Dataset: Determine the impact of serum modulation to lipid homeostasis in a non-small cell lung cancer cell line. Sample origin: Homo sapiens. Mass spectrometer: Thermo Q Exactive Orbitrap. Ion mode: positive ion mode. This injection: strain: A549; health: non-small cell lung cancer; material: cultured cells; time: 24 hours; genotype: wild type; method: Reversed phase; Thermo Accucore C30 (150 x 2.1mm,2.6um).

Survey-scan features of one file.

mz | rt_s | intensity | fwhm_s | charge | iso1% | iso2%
813.606 | 1163 | 1.9e6 | 12 | - | - | -
772.586 | 1163 | 1.5e6 | 7 | 1 | 43 | 27
788.617 | 1163 | 7.0e7 | 11 | 1 | 51 | 29
791.626 | 1163 | 5.5e7 | 11 | 1 | 47 | 54
803.666 | 1163 | 2.9e7 | 12 | 1 | 62 | 102
801.659 | 1163 | 2.1e7 | 12 | - | - | -
807.679 | 1163 | 2.1e7 | 11 | 1 | 35 | 48
802.662 | 1163 | 1.8e7 | 11 | - | - | -
800.656 | 1163 | 1.4e7 | 11 | - | - | -
799.652 | 1163 | 1.3e7 | 12 | - | - | -
798.649 | 1163 | 8.7e6 | 11 | - | - | -
797.645 | 1163 | 6.9e6 | 11 | - | - | -
815.705 | 1163 | 5.0e6 | 11 | 1 | 50 | 101
819.718 | 1163 | 4.8e6 | 11 | 1 | 39 | 68
811.691 | 1163 | 3.7e6 | 11 | 1 | 56 | 101
823.732 | 1164 | 1.7e6 | 11 | - | - | -
759.636 | 1165 | 1.1e6 | 9 | 1 | 42 | -
746.570 | 1165 | 3.1e7 | 7 | 1 | 45 | 20
811.668 | 1165 | 8.6e6 | 10 | 1 | 48 | 23
749.580 | 1165 | 7.1e6 | 6 | 1 | 43 | 39
761.619 | 1165 | 2.7e6 | 7 | 1 | 61 | 73
760.616 | 1165 | 2.4e6 | 7 | - | - | -
768.551 | 1165 | 2.4e6 | 7 | 1 | 44 | 15
765.632 | 1165 | 1.4e6 | 6 | 1 | 34 | 40
756.602 | 1165 | 1.3e6 | 6 | - | - | -
757.606 | 1165 | 1.2e6 | 6 | - | - | -
758.607 | 1166 | 4.2e6 | 9 | 1 | 62 | -
605.550 | 1166 | 1.7e6 | 6 | 1 | 43 | -
832.240 | 1167 | 3.3e7 | 7 | 1 | 81 | 69
754.575 | 1168 | 2.5e6 | 7 | 1 | 43 | 22
716.559 | 1168 | 1.2e6 | 7 | 1 | 38 | -
603.573 | 1174 | 8.0e6 | 6 | 1 | 39 | 6
568.534 | 1174 | 1.3e6 | 5 | 1 | 40 | 8
608.528 | 1175 | 4.1e6 | 6 | 1 | 36 | 6
754.576 | 1181 | 1.4e6 | 6 | 1 | 43 | 24
565.569 | 1182 | 9.3e6 | 7 | 1 | 38 | 6
799.670 | 1183 | 2.1e6 | 9 | 1 | 38 | -
906.261 | 1190 | 2.4e7 | 6 | 1 | 87 | 78
730.576 | 1191 | 8.7e6 | 7 | 1 | 45 | 15
752.557 | 1191 | 1.2e6 | 6 | 1 | 45 | 11
733.585 | 1191 | 2.6e6 | 6 | 1 | 37 | 35
660.559 | 1193 | 2.9e6 | 5 | 1 | 39 | -
655.604 | 1194 | 1.0e7 | 5 | 1 | 43 | 9
772.622 | 1194 | 1.4e7 | 15 | 1 | 50 | -
609.618 | 1194 | 1.3e6 | 5 | 1 | 49 | -
611.625 | 1195 | 1.7e6 | 5 | 1 | 40 | -
603.598 | 1195 | 1.1e6 | 5 | 1 | 31 | -
316.284 | 1195 | 1.1e6 | 6 | 1 | 16 | -
627.607 | 1195 | 4.9e6 | 6 | 1 | 38 | 88
625.600 | 1195 | 3.9e6 | 6 | 1 | 52 | -
631.620 | 1195 | 2.4e6 | 6 | 1 | 26 | 47
623.593 | 1195 | 2.3e6 | 6 | 1 | 63 | -
613.631 | 1195 | 1.8e6 | 5 | 1 | 34 | -
615.638 | 1195 | 1.6e6 | 5 | 1 | 24 | -
637.640 | 1195 | 1.6e6 | 6 | 1 | 43 | -
638.574 | 1195 | 1.5e6 | 7 | 1 | 35 | 11
643.660 | 1195 | 1.3e6 | 6 | 1 | 25 | 50
328.324 | 1195 | 1.3e6 | 6 | 1 | 17 | -
601.591 | 1195 | 1.2e6 | 5 | 1 | 32 | -
326.317 | 1195 | 1.0e6 | 6 | 1 | 29 | -
635.633 | 1195 | 1.0e6 | 7 | 1 | 54 | -
621.586 | 1195 | 1.0e6 | 6 | - | - | -
330.330 | 1195 | 1.0e6 | 6 | - | - | -
615.567 | 1196 | 3.5e6 | 6 | 1 | 33 | 26
641.582 | 1196 | 3.4e6 | 6 | 1 | 32 | 33
612.557 | 1196 | 2.7e6 | 5 | 1 | 36 | 10
342.299 | 1196 | 2.3e6 | 6 | 1 | 21 | 21
639.647 | 1196 | 1.6e6 | 6 | 1 | 41 | 95
632.562 | 1196 | 1.1e6 | 8 | 1 | 38 | -
653.622 | 1197 | 1.1e6 | 6 | 1 | 44 | 100
627.642 | 1200 | 8.2e6 | 5 | 1 | 42 | 8
609.631 | 1200 | 3.8e6 | 5 | 1 | 37 | 6
649.623 | 1200 | 2.7e6 | 5 | 1 | 40 | 8
791.694 | 1202 | 1.3e6 | 10 | - | - | -
774.637 | 1202 | 1.2e7 | 12 | 1 | 50 | 14
777.647 | 1202 | 6.3e6 | 12 | 1 | 40 | 39
748.622 | 1202 | 3.8e6 | 10 | 1 | 40 | -
763.672 | 1202 | 1.5e6 | 10 | 1 | 45 | 92
813.685 | 1203 | 6.6e7 | 9 | 1 | 54 | 23
822.740 | 1203 | 7.6e6 | 9 | 1 | 45 | 10
817.698 | 1203 | 5.7e6 | 8 | 1 | 40 | 57
835.666 | 1203 | 5.4e6 | 9 | 1 | 46 | 18
829.737 | 1203 | 2.4e6 | 9 | 1 | 40 | 68
751.632 | 1203 | 1.9e6 | 10 | 1 | 38 | -
823.718 | 1203 | 1.8e6 | 9 | 1 | 53 | -
787.681 | 1203 | 1.2e6 | 6 | - | - | -
761.666 | 1203 | 1.1e6 | 12 | 1 | 56 | -
833.750 | 1203 | 1.1e6 | 9 | 1 | 43 | 49
793.701 | 1203 | 1.0e6 | 10 | 1 | 30 | 42
825.724 | 1204 | 2.6e6 | 9 | 1 | 50 | 103
789.688 | 1204 | 1.4e6 | 8 | - | - | -
821.711 | 1204 | 1.6e6 | 9 | 1 | 41 | -
681.619 | 1205 | 4.0e6 | 5 | 1 | 41 | 9
686.574 | 1205 | 1.1e6 | 6 | 1 | 51 | -
548.504 | 1206 | 2.7e6 | 6 | 1 | 31 | 7
980.279 | 1210 | 1.7e7 | 6 | 1 | 95 | 88
842.663 | 1210 | 1.1e6 | 15 | 1 | 55 | -
816.649 | 1211 | 1.6e6 | 13 | - | - | -
809.652 | 1211 | 1.0e6 | 10 | 1 | 54 | -
787.670 | 1211 | 1.6e7 | 12 | 1 | 49 | 16
821.665 | 1212 | 1.1e6 | 14 | 1 | 42 | -
631.604 | 1218 | 1.3e7 | 6 | 1 | 42 | 8
636.559 | 1218 | 5.7e6 | 6 | 1 | 35 | 6
596.567 | 1218 | 2.0e6 | 5 | 1 | 34 | 8
344.321 | 1218 | 1.2e6 | 5 | 1 | 20 | -
332.321 | 1218 | 1.1e6 | 5 | 1 | 18 | -
815.700 | 1220 | 8.0e6 | 11 | 1 | 39 | -
593.599 | 1227 | 7.8e6 | 6 | 1 | 42 | 7
1054.300 | 1228 | 1.2e7 | 6 | 1 | 103 | 98
789.685 | 1229 | 2.2e6 | 11 | 1 | 44 | 16
508.546 | 1233 | 2.0e6 | 5 | 1 | 34 | 6
831.696 | 1237 | 2.0e6 | 10 | 1 | 45 | 20
828.694 | 1238 | 5.0e6 | 5 | 1 | 44 | 11
801.686 | 1238 | 2.9e6 | 11 | 1 | 43 | 16
834.713 | 1238 | 1.9e6 | 5 | 1 | 47 | 44
657.645 | 1239 | 1.1e6 | 6 | 1 | 38 | 88
614.572 | 1240 | 1.5e6 | 7 | 1 | 35 | -
643.598 | 1240 | 1.1e6 | 5 | 1 | 32 | 60
655.673 | 1240 | 1.2e7 | 5 | 1 | 46 | 9
637.663 | 1241 | 4.7e6 | 5 | 1 | 43 | 7
677.655 | 1241 | 3.6e6 | 6 | 1 | 41 | 7
648.629 | 1243 | 2.0e6 | 5 | 1 | 39 | 21
1128.319 | 1244 | 1.0e7 | 6 | 1 | 111 | -
841.716 | 1252 | 1.6e6 | 12 | - | - | -
817.707 | 1256 | 5.6e6 | 11 | - | - | -
819.714 | 1256 | 1.9e6 | 10 | 1 | 41 | 69
829.747 | 1256 | 1.3e6 | 10 | 1 | 48 | 109
837.682 | 1257 | 1.9e6 | 11 | 1 | 52 | 19
815.701 | 1258 | 2.6e7 | 12 | 1 | 51 | -
1202.336 | 1258 | 1.0e7 | 5 | 1 | 115 | -
818.710 | 1258 | 1.5e6 | 10 | - | - | -
833.760 | 1258 | 1.2e6 | 11 | 1 | 44 | -
827.740 | 1258 | 1.2e6 | 10 | 1 | 47 | -
1277.355 | 1271 | 1.0e7 | 5 | 1 | 111 | 80
1276.355 | 1271 | 7.8e6 | 5 | - | - | -
536.577 | 1273 | 1.9e6 | 5 | 1 | 38 | 6
565.604 | 1278 | 2.6e6 | 5 | 1 | 30 | 6
642.603 | 1278 | 1.2e6 | 6 | 1 | 39 | 9
1351.374 | 1283 | 7.6e6 | 6 | 1 | 114 | 86
1350.374 | 1284 | 5.5e6 | 6 | - | - | -
650.645 | 1287 | 1.4e6 | 5 | 1 | 44 | 35
699.596 | 1294 | 2.7e7 | 7 | 1 | 47 | 9
721.577 | 1294 | 5.1e6 | 7 | 1 | 44 | 7
584.561 | 1311 | 1.6e6 | 6 | 1 | 34 | 5
882.734 | 1319 | 1.1e6 | 5 | 1 | 55 | 17
731.692 | 1330 | 8.8e6 | 6 | 1 | 48 | 10
736.647 | 1330 | 1.2e6 | 6 | 1 | 44 | 12
757.707 | 1331 | 1.7e7 | 6 | 1 | 51 | 11
762.662 | 1331 | 2.6e6 | 6 | 1 | 45 | 11
785.739 | 1366 | 2.3e7 | 6 | 1 | 52 | 13
790.693 | 1366 | 3.3e6 | 5 | 1 | 46 | 12
923.780 | 1367 | 1.6e6 | 8 | 1 | 57 | 34
920.769 | 1367 | 1.0e6 | 8 | 1 | 64 | 26
894.754 | 1368 | 1.1e6 | 8 | 1 | 61 | -
897.764 | 1368 | 1.0e6 | 8 | 1 | 55 | 32
880.718 | 1369 | 5.5e6 | 6 | 1 | 58 | 17
951.811 | 1405 | 4.3e6 | 6 | 1 | 59 | 39
948.801 | 1405 | 3.0e6 | 6 | 1 | 66 | 26
925.796 | 1407 | 4.5e6 | 6 | 1 | 58 | 34
922.786 | 1407 | 4.3e6 | 6 | 1 | 58 | 24
933.822 | 1407 | 1.4e6 | 6 | 1 | 76 | -
941.849 | 1407 | 1.1e6 | 7 | 1 | 50 | 43
937.835 | 1408 | 2.4e6 | 6 | 1 | 53 | 81
935.829 | 1408 | 2.1e6 | 6 | 1 | 66 | -
813.770 | 1410 | 2.6e7 | 6 | 1 | 54 | 15
818.725 | 1410 | 3.3e6 | 6 | 1 | 46 | 14
924.801 | 1423 | 1.3e6 | 8 | - | - | -
887.828 | 1425 | 1.2e6 | 14 | 1 | 62 | -
877.795 | 1426 | 3.3e6 | 11 | 1 | 55 | 39
874.785 | 1426 | 1.8e6 | 15 | 1 | 60 | 31
889.835 | 1426 | 1.4e6 | 14 | 1 | 56 | 89
869.840 | 1427 | 1.5e6 | 10 | 1 | 62 | -
851.780 | 1428 | 3.7e6 | 10 | 1 | 52 | 36
861.813 | 1428 | 2.9e6 | 10 | 1 | 58 | 103
865.826 | 1428 | 2.6e6 | 10 | 1 | 48 | 67
873.853 | 1428 | 2.1e6 | 9 | 1 | 50 | 93
859.806 | 1428 | 2.0e6 | 10 | 1 | 81 | -
877.866 | 1428 | 1.8e6 | 10 | 1 | 48 | 68
871.846 | 1428 | 1.7e6 | 9 | 1 | 66 | -
857.799 | 1428 | 1.2e6 | 9 | 1 | 87 | -
848.770 | 1429 | 3.0e6 | 10 | 1 | 55 | 24
837.804 | 1429 | 1.9e6 | 7 | 1 | 55 | 82
845.831 | 1429 | 1.8e6 | 7 | 1 | 63 | 107
835.798 | 1429 | 1.6e6 | 7 | 1 | 64 | -
825.764 | 1429 | 1.3e6 | 7 | 1 | 50 | 38
833.791 | 1429 | 1.2e6 | 7 | 1 | 80 | -
849.844 | 1430 | 1.9e6 | 7 | 1 | 44 | 79
822.754 | 1430 | 1.6e6 | 8 | 1 | 57 | 22
841.818 | 1430 | 1.4e6 | 7 | 1 | 63 | 105
853.857 | 1430 | 1.1e6 | 9 | 1 | 52 | 75
950.816 | 1432 | 1.2e6 | 8 | 1 | 73 | 39
796.738 | 1433 | 2.2e6 | 8 | 1 | 50 | 17
893.833 | 1444 | 1.3e7 | 6 | 1 | 58 | 15
898.788 | 1444 | 1.4e6 | 6 | 1 | 59 | -
841.801 | 1449 | 2.7e7 | 7 | 1 | 55 | 15
846.756 | 1449 | 3.1e6 | 6 | 1 | 52 | -
919.848 | 1450 | 8.0e6 | 6 | 1 | 61 | 17
953.827 | 1450 | 1.3e6 | 6 | 1 | 61 | 65
950.816 | 1450 | 1.1e6 | 7 | 1 | 68 | -
924.802 | 1451 | 1.0e6 | 8 | 1 | 59 | -
